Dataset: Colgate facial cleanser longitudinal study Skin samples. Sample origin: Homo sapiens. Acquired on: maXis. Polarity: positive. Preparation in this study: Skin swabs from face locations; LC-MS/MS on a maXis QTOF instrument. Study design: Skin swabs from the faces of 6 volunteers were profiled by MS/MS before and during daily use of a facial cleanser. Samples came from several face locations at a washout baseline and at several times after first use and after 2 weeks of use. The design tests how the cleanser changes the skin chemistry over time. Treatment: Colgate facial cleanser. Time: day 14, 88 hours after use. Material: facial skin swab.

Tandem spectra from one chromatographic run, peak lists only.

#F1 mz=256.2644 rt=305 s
256.2627 <999> 95.0839 <155> 171.1420 <118> 163.1489 <104> 237.2264 <95> 173.9399 <91> 226.2558 <91> 234.9901 <91> 218.9705 <87> 219.2222 <86> 193.1221 <78> 239.1231 <78> 187.0203 <73> 199.1758 <46> 217.8780 <33>

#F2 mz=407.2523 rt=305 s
407.2475 <999> 181.1586 <218> 210.0293 <192> 353.1181 <192> 131.0692 <180> 389.2367 <169> 261.0446 <140> 265.1752 <126> 177.0484 <123> 139.0721 <121> 348.1459 <121> 405.2570 <116> 321.1479 <112> 386.0037 <112> 388.1750 <109> 299.2349 <107> 211.1356 <104> 337.0374 <102> 249.1306 <100> 112.0415 <97> 350.1409 <95> 363.8490 <95>

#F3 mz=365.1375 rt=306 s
365.1394 <999> 319.2110 <268> 345.1871 <224> 363.2460 <224> 93.0710 <197> 243.1658 <189> 227.1848 <183> 325.1292 <177> 363.3259 <171> 183.0786 <159> 318.9167 <159> 363.2113 <159> 107.0798 <156> 161.1353 <156> 331.1037 <156> 233.1132 <150> 262.1660 <147> 234.2246 <144> 319.1450 <130> 342.1669 <130> 348.2562 <130> 269.2270 <127>

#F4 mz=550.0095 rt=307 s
526.9973 <999> 247.9313 <694> 133.9671 <634> 267.9963 <586> 319.9414 <526> 259.0893 <466> 451.9847 <455> 291.1491 <425> 336.2287 <407> 548.3486 <407> 432.9430 <401> 342.1601 <395> 237.0327 <377> 321.9441 <365> 543.9532 <359> 279.1628 <353> 131.9743 <347> 261.1486 <347> 321.9268 <341> 344.9446 <341> 387.1930 <341> 487.2618 <341>

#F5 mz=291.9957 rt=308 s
251.9682 <999> 252.9681 <652> 133.9681 <532> 167.0691 <490> 268.9855 <479> 174.1361 <449> 174.0870 <431> 163.1167 <395> 249.9774 <383> 250.9713 <371> 232.0379 <347> 183.1005 <341> 232.9695 <323> 248.2038 <299> 251.0905 <299> 250.9912 <263> 276.2731 <263> 290.2504 <245> 205.9774 <209> 266.9694 <185>

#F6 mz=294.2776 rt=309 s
294.2759 <999> 252.9749 <267> 208.9857 <129> 239.1225 <129> 153.1299 <122> 251.9707 <122> 163.1130 <101> 264.2650 <101> 182.0779 <96> 179.1366 <92> 247.1263 <89> 143.0865 <86> 277.2227 <82> 285.6833 <77> 123.0792 <76> 112.0736 <75> 149.1318 <73> 269.9845 <73> 136.0049 <72> 221.1116 <70> 257.1900 <70> 277.1754 <68>

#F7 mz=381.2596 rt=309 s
381.2590 <999> 379.2570 <74> 305.0678 <62> 293.1416 <57> 318.0819 <57> 228.1575 <53> 293.2140 <48> 305.8146 <47> 342.1901 <45> 227.1875 <44> 251.2088 <44> 375.0240 <43> 357.8312 <42> 219.0242 <36> 330.2143 <36> 334.9808 <35> 156.9229 <35> 345.2462 <35> 137.0563 <34> 208.0970 <34> 299.1375 <32> 362.1720 <32>

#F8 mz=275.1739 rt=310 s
182.1154 <999> 98.0239 <241> 275.1720 <191> 183.1171 <91> 229.9951 <73> 174.0553 <54> 165.0860 <41> 215.1582 <40> 85.1023 <39> 241.1431 <39> 273.2755 <38> 225.1822 <37> 181.0469 <36> 254.1294 <36> 151.1086 <35> 230.1361 <33> 273.2091 <32> 95.0462 <31> 111.1174 <31> 235.0872 <29> 257.1333 <29> 246.1326 <28>

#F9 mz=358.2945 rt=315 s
163.0741 <999> 299.2165 <718> 303.2413 <666> 275.2015 <657> 356.2581 <614> 255.1763 <596> 268.2630 <578> 341.2779 <552> 175.1444 <543> 312.2127 <543> 115.0888 <526> 314.2196 <491> 144.9972 <438> 216.1860 <438> 300.2672 <438> 279.2947 <429> 317.1610 <421> 240.0925 <412> 311.2578 <386> 298.1473 <368> 260.1423 <359> 273.1869 <350>

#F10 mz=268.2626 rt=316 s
268.2597 <999> 250.2478 <164> 191.1766 <138> 111.0860 <127> 211.2058 <122> 98.1017 <120> 245.0277 <115> 264.9727 <113> 215.1431 <108> 223.1282 <99> 95.0846 <55>

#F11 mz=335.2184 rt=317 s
335.2176 <999> 333.2516 <71> 177.1662 <61> 333.1682 <60> 299.2480 <55> 311.1969 <51> 97.0279 <49> 279.2371 <46> 251.0808 <43> 189.1353 <37> 253.1354 <36> 274.2257 <36> 279.1263 <35> 295.0797 <32> 117.0405 <28> 187.1123 <28> 313.1404 <27> 195.1179 <24>

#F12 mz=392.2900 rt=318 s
144.1020 <999> 190.1334 <999> 392.2856 <988> 161.0918 <840> 215.1266 <840> 305.1353 <795> 110.0678 <749> 151.1447 <749> 353.1421 <749> 371.2156 <693> 186.1452 <659> 309.2459 <636> 260.0835 <624> 320.2314 <624> 373.2713 <624> 224.1481 <613> 352.2018 <613> 149.0242 <601> 351.1158 <568> 369.8615 <568> 167.0638 <556> 225.0900 <545>

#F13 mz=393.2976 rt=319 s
393.2961 <999> 171.1328 <280> 371.8515 <257> 345.1945 <220> 365.2044 <205> 348.2489 <198> 305.1100 <194> 290.1392 <186> 356.2426 <186> 187.1146 <171> 194.1253 <171> 261.0713 <168> 350.1206 <168> 227.0316 <164> 205.1540 <149> 258.1140 <149> 276.0384 <149> 371.1476 <149> 327.2318 <145> 348.1632 <145> 149.0219 <138> 391.2545 <130>

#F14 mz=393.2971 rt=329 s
393.2936 <999> 339.2447 <245> 211.1039 <215> 185.0121 <199> 391.2445 <193> 281.1240 <186> 122.0996 <181> 214.0399 <179> 391.2061 <165> 139.0505 <154> 149.0274 <147> 113.1356 <138> 327.1652 <136> 173.0902 <122> 156.0810 <109> 158.1061 <109> 334.1995 <109> 374.2428 <109> 259.1644 <104> 162.0609 <102> 202.9963 <102> 333.1405 <97>

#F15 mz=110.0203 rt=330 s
87.0038 <999> 99.0120 <956> 98.9580 <236> 101.0500 <118>

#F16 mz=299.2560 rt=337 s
282.2781 <999> 257.2423 <330> 270.1461 <166> 266.1817 <162> 211.2097 <151> 91.0566 <143> 153.1263 <141> 281.0123 <139> 97.1012 <135> 123.1183 <135> 136.1236 <129> 278.0702 <124> 262.2275 <116> 264.2697 <106> 297.2459 <106> 165.1655 <104> 239.2359 <97> 221.2229 <95> 265.1804 <95> 299.2588 <89> 239.1950 <85> 297.2046 <85>

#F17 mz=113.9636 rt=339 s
113.9626 <999> 89.9467 <164> 90.9422 <153> 100.9448 <153>

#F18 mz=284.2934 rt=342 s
284.2971 <999> 265.2023 <148> 209.1887 <131> 267.2011 <107> 123.0836 <106> 241.2747 <104> 149.1367 <92> 254.2843 <91> 111.0775 <86> 219.0297 <79> 269.2119 <77> 243.2247 <74> 111.1161 <71> 265.2548 <71> 165.1673 <64> 267.2799 <60> 85.1018 <57> 109.1047 <57> 255.0690 <50>

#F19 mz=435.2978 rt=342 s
435.3022 <999> 249.1534 <668> 433.3458 <469> 180.0712 <383> 161.0816 <374> 428.1854 <369> 233.1426 <355> 176.1559 <350> 217.0959 <336> 170.0946 <331> 208.0836 <331> 303.1807 <327> 147.1276 <322> 217.1238 <322> 107.0897 <294> 379.2111 <294> 155.0662 <275> 269.1308 <265> 269.9868 <260> 244.1063 <251> 367.1825 <251> 327.1387 <246>

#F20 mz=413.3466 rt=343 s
413.3457 <999> 133.0664 <464> 281.1531 <437> 355.2595 <336> 107.0829 <317> 99.0769 <313> 357.1394 <271> 279.2046 <268> 132.0818 <253> 173.0215 <253> 351.2184 <238> 149.0617 <234> 197.1265 <226> 273.0970 <219> 223.1256 <215> 356.2634 <215> 195.0997 <211> 369.1805 <211> 225.1154 <207> 310.3091 <200> 315.2279 <192> 393.1541 <192>

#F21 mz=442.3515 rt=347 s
442.3530 <999> 221.0637 <109> 340.2874 <109> 357.0640 <101> 125.0987 <89> 405.3148 <83> 95.0858 <79> 159.0809 <78> 161.0950 <75> 335.2256 <73> 169.1030 <69> 201.1656 <64> 239.1676 <64> 81.0694 <61> 272.0903 <60> 311.2418 <58> 249.2191 <57> 264.2507 <56> 370.1661 <56> 254.9599 <54> 440.3046 <54> 97.1040 <53>

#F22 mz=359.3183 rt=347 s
112.0880 <999> 357.2628 <952> 359.3169 <721> 163.0763 <615> 106.0481 <556> 318.1424 <443> 341.1561 <426> 216.1732 <396> 227.0742 <396> 325.1400 <355> 76.0435 <349> 262.2166 <313> 276.1464 <307> 167.1070 <301> 166.0867 <296> 177.1257 <296> 340.2553 <296> 279.1560 <278> 190.9422 <272> 298.2804 <272> 297.2032 <260> 317.1584 <260>

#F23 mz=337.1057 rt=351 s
337.1068 <999> 335.2213 <419> 164.8553 <91> 289.2543 <81> 319.2304 <78> 254.8528 <77> 119.0868 <73> 252.1265 <70> 149.1267 <64> 242.0730 <55> 297.0432 <55> 335.1864 <55> 237.9172 <54> 313.2379 <47> 159.0727 <46> 291.8742 <41> 312.8483 <41> 293.1992 <37> 254.2441 <31> 275.1598 <28> 272.1112 <19> 328.1508 <13>

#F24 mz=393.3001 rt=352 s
393.2946 <999> 149.0232 <243> 239.1336 <223> 180.0679 <197> 351.1519 <170> 181.1251 <164> 347.1973 <164> 96.0426 <155> 260.0749 <153> 332.2889 <153> 152.1562 <151> 297.2581 <151> 318.2872 <149> 391.2278 <144> 145.0997 <140> 203.1351 <129> 171.1031 <127> 201.0216 <127> 219.1714 <122> 350.1703 <122> 174.0798 <116> 272.2215 <114>

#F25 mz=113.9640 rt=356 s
113.9644 <999> 103.0097 <185> 90.9500 <113>

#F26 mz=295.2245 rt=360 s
295.2233 <999> 293.2096 <280> 252.9730 <182> 208.9836 <143> 231.2099 <140> 255.2293 <135> 145.1369 <106> 277.2112 <79> 276.2423 <77> 167.0663 <74> 235.1208 <71> 279.2231 <70> 155.1047 <58> 237.1816 <58> 241.1896 <55> 278.2130 <51> 279.2000 <50>

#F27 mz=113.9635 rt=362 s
113.9611 <999> 90.9443 <179> 102.5452 <76> 102.5114 <68> 104.5082 <47>

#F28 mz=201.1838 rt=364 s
201.1826 <999> 182.9848 <205> 95.0844 <167> 165.1276 <159> 181.1536 <157> 117.0962 <138> 160.9455 <124> 84.0504 <113> 195.9933 <105> 182.9626 <103> 151.9658 <57>

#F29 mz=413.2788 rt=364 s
413.2774 <999> 137.1416 <62> 395.2779 <57> 396.2681 <56> 217.1478 <50> 367.2766 <48> 371.1635 <47> 119.0901 <46> 392.1664 <46> 394.2346 <46> 95.0875 <44> 126.0924 <42> 175.1142 <36> 161.0063 <33> 347.1909 <33> 368.2014 <33> 368.3146 <32> 217.1954 <30> 218.8323 <30> 285.1443 <30> 328.1549 <30> 369.1636 <30>

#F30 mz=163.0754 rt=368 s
163.0769 <999> 105.0346 <373> 93.9739 <91> 146.0672 <84>

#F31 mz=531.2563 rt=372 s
531.2547 <999> 529.3517 <122> 412.3112 <46> 451.3587 <37> 411.3052 <30> 413.2610 <30> 177.0871 <25> 230.1002 <24> 193.0368 <21> 527.3322 <20> 157.0820 <20> 173.0811 <19> 99.0804 <18> 267.1090 <18> 177.9678 <17> 283.2443 <17> 283.1674 <17> 451.3127 <17> 514.4073 <17> 247.1935 <16> 407.2603 <16> 451.2791 <16>

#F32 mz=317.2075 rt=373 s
317.2052 <999> 275.1052 <53> 301.2172 <48> 256.0026 <43> 225.0222 <41> 279.2204 <37> 315.3423 <34> 280.3039 <33> 231.0805 <31> 263.2457 <30> 177.1608 <30> 226.2452 <26> 301.1270 <23> 209.1845 <22> 233.1621 <21> 315.1508 <21> 297.2895 <16> 271.7983 <14>

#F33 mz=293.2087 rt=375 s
293.2061 <999> 180.0639 <286> 136.0731 <160> 177.1272 <126> 250.9801 <96> 252.9789 <88> 251.9736 <74> 161.1360 <67> 194.0957 <63> 93.0735 <62> 189.1220 <61> 137.1344 <60> 179.1111 <59> 208.9806 <57> 217.2007 <57> 163.1495 <55> 165.0884 <55> 176.0387 <54> 200.0584 <50> 233.1956 <49> 175.0081 <48> 229.0651 <48>

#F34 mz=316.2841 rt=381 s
316.2876 <999> 297.2422 <175> 201.0597 <170> 133.0981 <163> 191.1263 <158> 281.2424 <156> 299.0518 <156> 201.1248 <142> 267.1189 <140> 121.1011 <138> 271.1224 <135> 219.1514 <124> 243.1650 <124> 253.2473 <124> 265.2224 <124> 265.0466 <122> 137.1306 <106> 313.1854 <99> 190.8441 <96> 229.1417 <96> 261.1794 <96> 308.8958 <96>

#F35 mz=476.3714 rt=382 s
476.3772 <999> 437.3437 <611> 97.1033 <569> 442.2152 <555> 474.2992 <534> 135.0609 <493> 120.0109 <486> 369.1882 <465> 181.0807 <451> 318.2451 <444> 416.3523 <444> 213.1194 <430> 473.3077 <416> 411.1496 <409> 286.2301 <389> 177.1632 <381> 212.0171 <381> 89.0556 <361> 366.1931 <361> 118.0881 <347> 449.1516 <347> 393.1385 <333>

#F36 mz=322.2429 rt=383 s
320.2658 <999> 277.2226 <774> 97.0651 <756> 320.2484 <693> 154.9923 <684> 163.1399 <621> 165.0072 <621> 119.0847 <612> 287.1805 <603> 243.2121 <567> 287.1147 <558> 177.0898 <486> 217.1350 <459> 303.2369 <423> 261.1047 <396> 273.1818 <396> 281.2466 <387> 99.0785 <342> 299.1249 <342> 264.2590 <333> 298.1224 <207> 168.1180 <162>

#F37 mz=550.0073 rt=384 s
526.9994 <999> 115.9612 <992> 548.3607 <958> 267.1204 <800> 292.9474 <670> 247.9390 <650> 225.1888 <575> 351.1520 <520> 185.0830 <506> 547.3159 <500> 151.9919 <472> 257.0571 <472> 515.9552 <472> 518.1385 <472> 167.0549 <465> 133.9732 <458> 445.2276 <458> 465.2896 <458> 489.7333 <445> 262.1168 <417> 265.0501 <411> 261.1064 <397>

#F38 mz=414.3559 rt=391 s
414.3524 <999> 271.1537 <161> 111.0439 <98> 165.0801 <84> 253.2522 <80> 95.0851 <61> 202.9650 <61> 299.1753 <61> 398.1978 <59> 209.9693 <58> 355.2885 <58> 301.1470 <56> 245.2209 <53> 215.1415 <49> 359.2585 <47> 395.1989 <47> 86.0297 <46> 281.2282 <45> 319.0095 <45> 368.2877 <45> 272.1590 <44> 371.1758 <44>

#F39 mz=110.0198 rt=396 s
99.0155 <999> 86.9981 <451> 90.9452 <354>

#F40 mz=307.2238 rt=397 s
307.2231 <999> 305.2077 <357> 99.1175 <166> 191.1375 <151> 119.0889 <147> 193.0343 <137> 124.0816 <126> 192.1493 <126> 291.1644 <124> 97.0648 <118> 235.2440 <112> 243.0726 <110> 265.0318 <108> 208.1770 <102> 253.0483 <102> 291.2361 <95> 153.0058 <93> 224.8584 <89> 304.9697 <70> 277.2227 <62> 285.1113 <60> 257.9780 <58>

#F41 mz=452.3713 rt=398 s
452.3654 <999> 85.0336 <142> 151.0744 <128> 233.1532 <119> 394.1941 <119> 180.0787 <115> 194.0290 <115> 421.3573 <114> 305.1715 <108> 195.0941 <103> 436.2322 <103> 407.2063 <98> 117.0909 <96> 450.3084 <94> 195.1212 <92> 107.0840 <89> 449.2816 <87> 175.1483 <85> 295.2203 <83> 337.2453 <83> 393.3003 <82> 165.0176 <75>

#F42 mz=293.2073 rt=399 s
293.2046 <999> 277.2160 <356> 249.2228 <233> 208.9815 <214> 139.1141 <154> 149.0975 <141> 131.0820 <136> 275.2288 <134> 109.0641 <117> 97.0928 <113> 261.2316 <108> 251.9748 <96> 271.1564 <96> 231.2047 <92> 291.2250 <89> 108.0930 <86> 121.1000 <83> 153.0908 <83> 164.1174 <83> 195.1331 <79> 257.2173 <79> 181.1189 <78>

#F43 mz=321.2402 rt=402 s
321.2373 <999> 151.0989 <314> 319.2872 <168> 89.0629 <157> 319.2385 <148> 133.0867 <135> 95.0902 <105> 276.2098 <102> 193.1216 <99> 152.1101 <92> 247.1951 <78> 297.9800 <71> 121.0992 <66> 170.8905 <66> 249.0437 <66> 179.1449 <62> 257.2437 <59> 281.2089 <51> 169.1966 <50> 300.1281 <50> 160.9656 <48> 171.0948 <48>

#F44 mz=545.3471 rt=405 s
329.2079 <999> 343.2181 <168> 330.2135 <163> 371.2170 <135> 243.1684 <118> 297.1779 <85> 179.1065 <78> 372.2257 <76> 387.2552 <72> 247.1676 <71> 309.1674 <68> 169.1025 <66> 153.0855 <62> 307.1282 <61> 543.3716 <60> 243.1241 <59> 429.2672 <57> 517.0601 <55> 358.2256 <55> 227.0883 <54> 388.2507 <54> 260.1281 <53>

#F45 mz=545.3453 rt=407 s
329.2097 <999> 545.3503 <617> 371.2215 <125> 387.2520 <92> 243.1700 <88> 343.2267 <88> 330.2131 <74> 388.2533 <59> 293.2150 <58> 542.4451 <53> 303.1849 <53> 147.0546 <48> 331.2116 <46> 542.3979 <44> 543.2829 <44> 306.1526 <42> 391.1838 <42> 317.1387 <41> 429.2871 <41> 393.1066 <41> 123.0454 <40> 161.1296 <40>

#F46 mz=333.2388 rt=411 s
333.2418 <999> 276.1948 <238> 313.1391 <88> 331.2166 <85> 331.1867 <81> 145.0687 <65> 331.1163 <64> 293.1208 <63> 95.0835 <62> 164.0688 <62> 265.2054 <60> 315.2658 <57> 271.1053 <54> 277.1918 <45> 209.1881 <44> 330.1585 <44> 167.0638 <43> 279.0938 <43> 295.1322 <42> 234.1598 <41> 313.2450 <41> 252.9681 <39>

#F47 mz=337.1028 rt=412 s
337.1029 <999> 313.1467 <402> 314.1538 <106> 335.2525 <87> 199.1167 <75> 316.1573 <75> 315.1519 <70> 95.0866 <67> 213.0285 <66> 277.2211 <61> 311.1268 <61> 293.1256 <56> 277.1915 <53> 321.3066 <52> 215.0301 <48> 297.1742 <47> 295.1362 <46> 313.1023 <46> 229.0486 <45> 329.1477 <45> 293.2024 <44> 139.0379 <43>

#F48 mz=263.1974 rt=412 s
166.0844 <999> 151.0636 <678> 246.2004 <472> 245.2301 <466> 207.0973 <412> 257.0371 <363> 195.0561 <345> 213.0373 <224> 153.9955 <79> 91.0545 <73> 218.0123 <73>

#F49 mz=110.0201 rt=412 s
90.0044 <999>

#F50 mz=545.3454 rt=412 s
545.3397 <999> 329.2056 <593> 387.2540 <203> 325.1464 <120> 243.1743 <115> 323.1487 <111> 303.1983 <102> 307.1308 <95> 371.2230 <86> 330.2051 <80> 543.3257 <76> 331.2188 <75> 388.2528 <66> 388.2785 <59> 137.0585 <58> 104.0734 <58> 121.0430 <58> 324.1421 <56> 343.2317 <56> 506.9433 <55> 223.0939 <54> 247.1682 <54>

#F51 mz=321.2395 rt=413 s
321.2388 <999> 319.2231 <134> 301.2646 <30> 138.9679 <29> 319.1492 <27> 297.1665 <24> 241.2098 <23> 137.1276 <21> 287.2354 <21> 121.0999 <20> 279.2445 <20> 250.0863 <19> 255.1255 <19> 229.0542 <19> 173.1363 <16> 298.0060 <16> 299.1333 <16> 205.1967 <14> 247.1055 <14> 303.1285 <14> 207.0298 <11> 228.2313 <8>

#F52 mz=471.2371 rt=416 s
471.2334 <999> 229.2120 <30> 453.3232 <29> 91.0556 <28> 143.1121 <28> 361.1999 <27> 183.1259 <25> 433.4050 <25> 223.2091 <24> 107.0719 <24> 433.1967 <24> 469.3311 <23> 93.0707 <22> 391.3524 <22> 215.1462 <21> 241.2115 <21> 348.2646 <20> 455.3303 <20> 113.0934 <19> 188.9901 <19> 142.9382 <18> 218.1595 <18>

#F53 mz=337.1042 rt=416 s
337.1049 <999> 313.1433 <130> 335.2521 <98> 295.2407 <68> 292.1093 <53> 275.2052 <49> 335.1835 <45> 311.1135 <36> 293.2431 <36> 162.1367 <35> 295.2164 <33> 296.2394 <28> 279.2032 <28> 335.2920 <26> 178.1267 <26> 314.1414 <26> 326.9024 <26> 95.0077 <24> 297.1225 <24> 235.0435 <23> 249.1533 <23> 255.0669 <23>

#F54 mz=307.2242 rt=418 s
307.2224 <999> 305.2462 <185> 95.0873 <115> 137.1000 <95> 285.1210 <87> 171.1119 <55> 195.0979 <48> 110.1038 <46> 149.1283 <45> 205.1864 <41> 243.2105 <37> 283.0992 <37> 147.1137 <36> 244.0765 <36> 223.1988 <33> 283.1216 <32> 286.1057 <25> 162.1362 <23>

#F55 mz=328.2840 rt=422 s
207.1205 <999> 85.0296 <744> 239.2452 <666> 90.0548 <656> 127.1033 <656> 186.0397 <636> 269.2518 <627> 139.1133 <578> 253.2560 <578> 241.2151 <548> 95.0886 <539> 326.3064 <529> 312.3260 <519> 76.0411 <500> 310.3214 <500> 179.8675 <489> 223.1660 <480> 311.1392 <480> 123.1128 <431> 281.2741 <421> 326.3870 <421> 181.1225 <401>

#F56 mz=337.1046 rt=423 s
337.1045 <999> 335.2558 <479> 335.1794 <92> 290.8702 <77> 246.0983 <45> 191.1466 <42> 197.0522 <42> 293.2070 <41> 333.1589 <40> 312.1531 <40> 166.1345 <38> 206.0027 <37> 315.2735 <37> 95.0823 <35> 279.1179 <33> 295.2177 <32> 281.0703 <31> 239.0640 <30> 297.2327 <30> 224.0344 <29> 279.1888 <28> 320.2596 <28>

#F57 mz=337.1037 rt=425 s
337.1042 <999> 335.2551 <444> 296.3251 <71> 223.1031 <57> 182.0540 <56> 215.0972 <54> 266.0741 <49> 292.3246 <49> 245.2232 <48> 209.1606 <46> 189.0308 <45> 202.0259 <43> 319.2863 <42> 121.1066 <42> 295.0612 <40> 335.3411 <38> 261.1177 <36> 312.1249 <35> 321.2364 <35> 293.2827 <33> 289.1155 <32> 237.0030 <30>

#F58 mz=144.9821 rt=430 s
144.9812 <999> 121.9658 <956> 131.9607 <102> 103.9556 <90> 123.9661 <27>

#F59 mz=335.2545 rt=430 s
335.2519 <999> 333.2414 <111> 105.0314 <22> 261.1027 <20> 149.0616 <20> 311.1765 <20> 150.1284 <19> 165.0257 <18> 179.1769 <18> 192.1092 <18> 193.1908 <17> 235.2042 <17> 173.1258 <17> 91.0531 <17> 295.0870 <16> 311.1954 <16> 333.3139 <15> 312.1841 <13> 93.0652 <13> 306.2696 <13> 319.1398 <11> 333.1420 <11>

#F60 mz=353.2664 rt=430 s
353.2622 <999> 329.1649 <575> 328.1638 <459> 189.0063 <308> 172.9936 <291> 327.1596 <269> 181.0817 <258> 330.1732 <233> 331.3020 <228> 308.1379 <187> 335.1129 <179> 140.9859 <174> 237.0458 <174> 199.0614 <172> 95.0862 <170> 351.1942 <166> 350.2980 <161> 203.0209 <155> 164.1506 <149> 170.9978 <142> 332.1592 <142> 213.0440 <140>

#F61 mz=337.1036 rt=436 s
337.1033 <999> 335.2552 <324> 335.2175 <110> 333.1742 <63> 179.0832 <59> 189.1586 <50> 297.0627 <42> 275.1064 <39> 131.0829 <38> 322.3254 <37> 219.1967 <36> 310.9066 <34> 334.2699 <33> 140.1080 <32> 259.2405 <29> 271.0919 <29> 277.1392 <29> 251.8638 <28> 256.2762 <27> 169.0843 <26> 296.0243 <26> 297.1579 <26>

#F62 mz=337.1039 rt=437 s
337.1040 <999> 335.2467 <87> 125.0931 <69> 335.1369 <58> 95.0874 <57> 176.1545 <51> 233.1155 <44> 127.1092 <41> 297.1732 <41> 189.1262 <36> 333.1727 <35> 311.3401 <34> 335.2871 <34> 275.0586 <32> 260.2410 <31> 178.1640 <30> 205.0399 <30> 314.1717 <30> 240.2285 <29> 271.1129 <28> 261.1465 <25> 329.1936 <21>

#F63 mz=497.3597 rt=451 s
497.3597 <999> 495.3374 <128> 184.0695 <51> 479.3575 <45> 197.0848 <38> 367.1195 <36> 133.0889 <34> 165.0514 <34> 121.1030 <30> 283.0990 <29> 151.0754 <28> 345.2052 <28> 399.2760 <28> 115.0761 <28> 337.2824 <28> 382.2845 <27> 374.3424 <27> 480.3463 <26> 387.2214 <25> 273.1278 <25> 425.2812 <25> 450.2785 <25>
